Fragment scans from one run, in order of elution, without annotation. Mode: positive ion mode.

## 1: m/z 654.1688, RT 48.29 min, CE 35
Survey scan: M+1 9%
|peak_mz|height|
|---|---|
|271.0782|999|
|272.1241|953|
|273.2134|504|
|274.1829|111|
|405.2201|76|
|519.2844|62|
|520.4710|164|
|521.1348|658|
|522.2170|742|
|567.1019|62|
|636.4778|92|

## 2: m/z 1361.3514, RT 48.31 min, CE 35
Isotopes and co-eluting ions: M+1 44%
|peak_mz|height|
|---|---|
|1181.7114|999|

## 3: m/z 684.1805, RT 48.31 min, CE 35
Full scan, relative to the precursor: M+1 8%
|peak_mz|height|
|---|---|
|286.1198|92|
|287.1303|80|
|288.1678|68|
|301.1318|999|
|302.1491|837|
|303.1254|738|
|304.1860|132|
|465.1840|57|
|507.1780|67|
|549.2280|142|
|550.2889|310|
|551.2276|852|
|552.1298|239|
|597.0446|170|
|598.1643|47|

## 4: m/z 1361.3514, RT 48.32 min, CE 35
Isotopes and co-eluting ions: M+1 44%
|peak_mz|height|
|---|---|
|710.8906|647|
|1331.7727|999|

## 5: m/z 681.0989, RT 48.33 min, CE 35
|peak_mz|height|
|---|---|
|286.1779|88|
|301.1149|999|
|463.1819|52|
|549.1590|497|
|595.2042|81|

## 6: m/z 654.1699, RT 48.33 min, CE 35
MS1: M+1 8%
|peak_mz|height|
|---|---|
|271.2585|824|
|272.1852|766|
|273.0941|500|
|274.1133|344|
|372.1240|44|
|405.2065|64|
|519.3908|100|
|520.3422|129|
|521.1596|395|
|522.2165|999|
|568.1151|71|
|620.9743|59|
|639.3305|54|

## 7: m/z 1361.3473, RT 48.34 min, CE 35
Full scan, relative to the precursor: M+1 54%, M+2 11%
|peak_mz|height|
|---|---|
|782.6128|999|
|1094.9004|748|

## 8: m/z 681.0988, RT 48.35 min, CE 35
|peak_mz|height|
|---|---|
|286.1899|92|
|301.1266|999|
|463.1968|51|
|549.1262|485|
|595.1654|72|

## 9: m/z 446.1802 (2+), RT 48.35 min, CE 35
|peak_mz|height|
|---|---|
|179.0502|58|
|308.2426|77|
|363.6314|60|
|371.9988|78|
|372.7819|194|
|381.3145|228|
|408.3350|51|
|437.2186|999|
|437.8305|58|
|565.4019|42|
|566.3521|90|

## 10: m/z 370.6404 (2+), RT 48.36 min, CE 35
|peak_mz|height|
|---|---|
|129.9310|124|
|144.9613|268|
|173.0486|60|
|201.0408|67|
|257.1075|48|
|274.0711|273|
|275.0583|174|
|283.6652|89|
|297.0537|62|
|330.2057|70|
|333.1624|76|
|339.2573|234|
|347.8374|46|
|352.4781|93|
|353.2763|72|
|361.9133|999|
|362.7702|169|
|431.2555|104|
|449.2635|83|
|466.2105|598|
|467.3241|694|
|611.2907|288|
|612.3605|57|

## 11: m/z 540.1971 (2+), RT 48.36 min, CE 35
|peak_mz|height|
|---|---|
|308.2750|47|
|402.1245|41|
|406.4600|103|
|411.3604|68|
|415.3334|88|
|429.3412|45|
|448.7027|238|
|457.6187|105|
|466.7548|886|
|475.7164|512|
|476.3909|85|
|484.7612|49|
|502.7849|168|
|522.1721|999|
|522.7910|44|
|524.1926|99|
|531.2200|531|

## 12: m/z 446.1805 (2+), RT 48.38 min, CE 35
|peak_mz|height|
|---|---|
|308.1356|67|
|363.6124|53|
|372.4625|230|
|381.4531|94|
|408.6217|48|
|428.2797|93|
|437.1882|999|
|566.3991|42|
|584.4535|48|

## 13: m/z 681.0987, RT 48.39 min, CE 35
|peak_mz|height|
|---|---|
|286.1077|89|
|301.1193|999|
|463.0925|50|
|549.1334|476|
|595.1714|69|

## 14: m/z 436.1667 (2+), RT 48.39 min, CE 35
|peak_mz|height|
|---|---|
|129.9953|74|
|362.7740|999|
|371.7068|823|
|384.7285|72|
|389.9273|41|
|398.7025|814|
|404.6908|136|
|417.4326|41|
|418.4237|62|
|427.4416|739|
|564.3973|79|
|622.1880|51|
|742.3566|624|
|796.4665|56|

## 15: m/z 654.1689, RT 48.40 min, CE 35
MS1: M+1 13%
|peak_mz|height|
|---|---|
|271.1087|933|
|272.1523|999|
|273.1282|691|
|274.2229|187|
|435.0250|77|
|519.4050|56|
|520.2545|283|
|521.1157|754|
|522.2006|635|
|567.1146|76|
|568.1046|105|
|635.3276|142|
|636.3683|71|

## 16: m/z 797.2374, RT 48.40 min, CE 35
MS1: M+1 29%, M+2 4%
|peak_mz|height|
|---|---|
|355.2560|109|
|443.1937|153|
|452.2427|206|
|459.2769|135|
|471.1426|101|
|501.9182|117|
|513.3901|109|
|520.0114|126|
|528.3389|135|
|531.4504|99|
|539.2057|126|
|549.1938|999|
|588.3543|299|
|598.2874|117|
|624.5261|144|
|664.7779|393|
|677.1834|163|
|689.3152|144|
|711.1569|548|
|716.2142|171|
|735.1616|153|
|745.6516|253|
|753.4722|378|
|754.4351|272|
|774.5412|224|
|778.1965|412|
|779.0342|135|
|779.6696|126|

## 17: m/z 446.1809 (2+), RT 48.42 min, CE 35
|peak_mz|height|
|---|---|
|308.1857|79|
|363.7472|71|
|372.7226|194|
|381.0379|97|
|381.7434|84|
|408.4179|56|
|428.1864|91|
|437.1819|999|
|566.3496|64|

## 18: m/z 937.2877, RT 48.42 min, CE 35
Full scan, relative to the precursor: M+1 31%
|peak_mz|height|
|---|---|
|403.2660|328|
|457.1179|207|
|521.4705|477|
|543.1954|358|
|739.2999|326|
|741.4989|297|
|770.0393|267|
|774.1341|417|
|790.4454|387|
|802.9532|327|
|805.2322|267|
|846.9604|326|
|849.5413|537|
|901.4126|297|
|905.4434|418|
|911.4081|999|
|925.1593|608|

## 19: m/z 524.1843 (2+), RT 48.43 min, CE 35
|peak_mz|height|
|---|---|
|308.1282|386|
|386.3693|90|
|413.2115|82|
|432.7291|57|
|433.3950|70|
|441.6614|48|
|450.8116|999|
|459.7186|762|
|460.4236|102|
|486.8032|227|
|506.0502|71|
|515.1286|419|
|593.3619|44|
|722.2067|42|
|740.2835|490|
|748.1974|47|

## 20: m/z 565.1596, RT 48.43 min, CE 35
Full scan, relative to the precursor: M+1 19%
|peak_mz|height|
|---|---|
|271.1455|999|
|317.2001|676|
|403.2123|64|
|433.1484|474|
|547.2949|58|

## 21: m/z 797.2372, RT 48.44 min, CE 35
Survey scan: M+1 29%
|peak_mz|height|
|---|---|
|271.0025|349|
|396.8388|129|
|429.3617|175|
|441.2108|128|
|494.2660|147|
|513.0175|111|
|521.4088|219|
|531.4296|110|
|532.6921|176|
|549.2233|385|
|561.6581|119|
|606.2658|110|
|639.8428|156|
|692.8958|112|
|722.5141|138|
|724.7974|156|
|747.7919|174|
|751.4883|168|
|753.0845|385|
|764.4731|369|
|771.2441|484|
|775.2228|332|
|778.3410|184|
|779.4041|999|
|780.3080|193|
|781.0578|129|
|784.1096|156|
|789.1373|200|

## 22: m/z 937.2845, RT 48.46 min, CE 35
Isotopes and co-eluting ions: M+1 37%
|peak_mz|height|
|---|---|
|487.4982|947|
|772.2399|418|
|790.3647|576|
|880.3062|735|
|890.7558|999|
|919.8090|631|
|923.8177|839|

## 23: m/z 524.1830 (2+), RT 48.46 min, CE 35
|peak_mz|height|
|---|---|
|308.1890|351|
|386.1863|107|
|408.1868|53|
|413.3771|42|
|422.2456|61|
|432.7891|64|
|433.4696|42|
|441.8481|41|
|450.7714|999|
|459.2803|84|
|459.8976|687|
|486.6746|170|
|515.1690|348|
|722.3176|53|
|740.2404|453|
|748.2059|51|

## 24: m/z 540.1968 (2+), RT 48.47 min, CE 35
|peak_mz|height|
|---|---|
|250.2403|71|
|308.2405|58|
|402.2838|75|
|406.8665|147|
|411.2387|65|
|415.2621|94|
|429.1783|43|
|438.4722|40|
|439.6951|64|
|448.7463|283|
|450.7538|119|
|457.8146|245|
|459.6799|157|
|466.7733|911|
|475.5922|597|
|476.5748|45|
|482.3384|84|
|484.7585|79|
|502.2903|47|
|502.9326|156|
|513.3285|75|
|522.2208|999|
|524.3106|151|
|531.2357|589|
|772.2549|63|
|780.6132|41|

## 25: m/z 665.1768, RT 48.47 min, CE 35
|peak_mz|height|
|---|---|
|271.0938|999|
|533.1159|495|

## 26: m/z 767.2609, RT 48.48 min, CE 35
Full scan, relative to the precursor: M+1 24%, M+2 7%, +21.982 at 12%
|peak_mz|height|
|---|---|
|265.1831|639|
|271.2890|178|
|323.2771|117|
|325.1232|265|
|427.1636|256|
|521.4667|295|
|522.1926|140|
|524.4534|310|
|560.2359|109|
|570.0836|211|
|607.3469|125|
|617.4368|248|
|636.1174|101|
|648.1351|147|
|679.2571|172|
|680.3970|101|
|686.7021|101|
|692.2441|101|
|705.1778|125|
|712.0153|186|
|713.5928|132|
|731.1888|241|
|736.7078|210|
|737.4993|381|
|740.1389|148|
|746.9474|101|
|748.2817|999|
|749.3105|458|

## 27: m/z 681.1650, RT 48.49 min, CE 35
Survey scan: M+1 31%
|peak_mz|height|
|---|---|
|286.1290|91|
|301.1467|999|
|463.1671|49|
|549.1201|531|
|595.1203|65|

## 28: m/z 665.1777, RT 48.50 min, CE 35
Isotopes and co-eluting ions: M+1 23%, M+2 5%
|peak_mz|height|
|---|---|
|271.0686|999|
|403.2035|46|
|533.1439|548|

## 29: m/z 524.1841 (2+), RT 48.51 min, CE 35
|peak_mz|height|
|---|---|
|308.1813|382|
|386.1266|135|
|395.2146|73|
|408.3019|102|
|413.1988|65|
|422.3573|48|
|432.6533|50|
|433.2958|77|
|441.7369|53|
|450.7016|999|
|451.3704|122|
|459.7189|851|
|460.3926|98|
|486.7827|264|
|515.1700|460|
|593.3935|80|
|722.1614|78|
|740.3132|454|
|748.3305|98|

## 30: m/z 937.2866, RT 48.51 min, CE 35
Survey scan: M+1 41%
|peak_mz|height|
|---|---|
|390.1340|451|
|586.5479|516|
|597.3423|355|
|598.2961|421|
|642.4373|387|
|704.8295|485|
|855.7528|679|
|918.3211|999|

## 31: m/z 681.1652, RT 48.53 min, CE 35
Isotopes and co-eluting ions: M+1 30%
|peak_mz|height|
|---|---|
|286.1721|96|
|301.1251|999|
|463.1928|47|
|549.1598|519|
|595.1080|63|

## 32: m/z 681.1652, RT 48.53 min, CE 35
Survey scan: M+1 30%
|peak_mz|height|
|---|---|
|286.1551|94|
|301.1441|999|
|302.1656|55|
|463.1200|46|
|549.1893|584|
|550.2050|42|
|595.0880|76|

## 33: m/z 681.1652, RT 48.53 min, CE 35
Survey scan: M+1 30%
|peak_mz|height|
|---|---|
|286.0845|83|
|287.1165|67|
|288.1111|56|
|301.1198|999|
|302.1463|758|
|303.1081|659|
|465.1494|71|
|507.2843|55|
|549.1807|136|
|550.3652|371|
|551.1833|801|
|597.2602|118|

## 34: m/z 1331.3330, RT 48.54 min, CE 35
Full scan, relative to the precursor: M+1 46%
|peak_mz|height|
|---|---|
|970.2089|999|
|1193.5066|380|
|1243.9924|377|
|1254.3339|309|
|1312.1436|350|

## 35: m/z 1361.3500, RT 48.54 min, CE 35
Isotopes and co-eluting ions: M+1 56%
|peak_mz|height|
|---|---|
|1097.0496|999|
|1303.3716|497|

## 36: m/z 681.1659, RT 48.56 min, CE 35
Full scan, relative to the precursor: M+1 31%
|peak_mz|height|
|---|---|
|286.1017|97|
|301.1072|999|
|463.0864|54|
|549.2180|537|
|595.1647|67|

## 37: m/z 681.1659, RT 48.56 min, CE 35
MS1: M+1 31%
|peak_mz|height|
|---|---|
|286.1402|91|
|301.1510|999|
|463.1242|45|
|549.1741|564|
|595.1135|71|

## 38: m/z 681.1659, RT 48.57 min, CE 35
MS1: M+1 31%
|peak_mz|height|
|---|---|
|286.1349|84|
|287.1057|82|
|288.1679|58|
|301.0972|999|
|302.1673|725|
|303.1190|654|
|464.1660|45|
|465.1904|56|
|549.1821|132|
|550.3237|310|
|551.2031|793|
|597.2464|161|

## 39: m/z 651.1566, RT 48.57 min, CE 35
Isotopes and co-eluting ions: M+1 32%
|peak_mz|height|
|---|---|
|271.1527|950|
|272.1230|999|
|273.1544|356|
|476.4247|44|
|519.3726|290|
|520.2460|772|
|521.2717|627|
|566.3892|55|
|567.1779|63|
|639.1522|44|

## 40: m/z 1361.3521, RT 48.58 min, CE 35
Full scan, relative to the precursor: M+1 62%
|peak_mz|height|
|---|---|
|1082.1855|913|
|1312.2649|999|
|1321.0510|703|

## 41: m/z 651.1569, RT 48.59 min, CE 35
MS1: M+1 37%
|peak_mz|height|
|---|---|
|271.1086|999|
|433.1876|50|
|519.1258|649|
|565.1721|60|

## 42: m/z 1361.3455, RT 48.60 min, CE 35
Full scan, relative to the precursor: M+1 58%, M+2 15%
|peak_mz|height|
|---|---|
|626.4153|999|

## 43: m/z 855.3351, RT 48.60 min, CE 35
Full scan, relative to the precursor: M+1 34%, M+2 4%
|peak_mz|height|
|---|---|
|473.2032|144|
|504.2994|63|
|548.2921|999|
|837.4322|220|

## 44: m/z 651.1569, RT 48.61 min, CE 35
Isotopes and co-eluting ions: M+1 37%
|peak_mz|height|
|---|---|
|271.0448|999|
|272.0770|828|
|273.1378|279|
|519.3005|199|
|520.1664|685|
|521.1331|568|
|566.2051|72|
|567.1928|72|
|639.1362|56|

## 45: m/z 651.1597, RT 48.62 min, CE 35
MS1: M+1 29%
|peak_mz|height|
|---|---|
|271.0880|999|
|433.1921|55|
|519.1390|642|
|565.1968|58|

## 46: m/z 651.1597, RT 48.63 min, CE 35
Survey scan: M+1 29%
|peak_mz|height|
|---|---|
|271.0826|999|
|272.1197|76|
|433.0945|49|
|475.1515|44|
|519.1641|711|
|520.1841|82|
|565.1048|69|

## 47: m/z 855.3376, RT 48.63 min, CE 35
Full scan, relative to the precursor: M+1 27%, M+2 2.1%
|peak_mz|height|
|---|---|
|473.2968|150|
|504.4404|54|
|548.2863|999|
|837.4530|196|

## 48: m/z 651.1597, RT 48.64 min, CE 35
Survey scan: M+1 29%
|peak_mz|height|
|---|---|
|271.1355|999|
|272.1130|886|
|273.1195|428|
|405.2764|51|
|519.1431|206|
|520.2172|790|
|521.2391|559|
|566.2159|102|
|634.2048|46|
|639.3256|67|

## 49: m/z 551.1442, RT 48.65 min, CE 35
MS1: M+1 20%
|peak_mz|height|
|---|---|
|301.1537|225|
|302.2297|283|
|303.1332|999|
|327.2217|49|
|345.1577|150|
|369.2522|63|
|411.2336|84|
|464.1099|56|
|465.1867|65|
|515.0715|182|
|533.0749|487|

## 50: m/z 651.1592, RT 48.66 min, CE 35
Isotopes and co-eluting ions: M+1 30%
|peak_mz|height|
|---|---|
|271.0898|999|
|433.2047|51|
|519.1649|622|
|565.1045|56|

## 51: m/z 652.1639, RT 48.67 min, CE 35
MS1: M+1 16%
|peak_mz|height|
|---|---|
|271.1119|999|
|272.1784|55|
|433.0811|46|
|519.1683|707|
|520.2454|61|
|565.1540|67|

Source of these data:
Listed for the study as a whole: Petroselinum crispum, blank sample
Instrument: LTQ-FT (Thermo Fisher Scientific)
Run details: cultivar: Paramount; tissue: root; treatment: cultivation shelf grown; organism: Petroselinum crispum
Dataset: LC-MS analysis of parsley
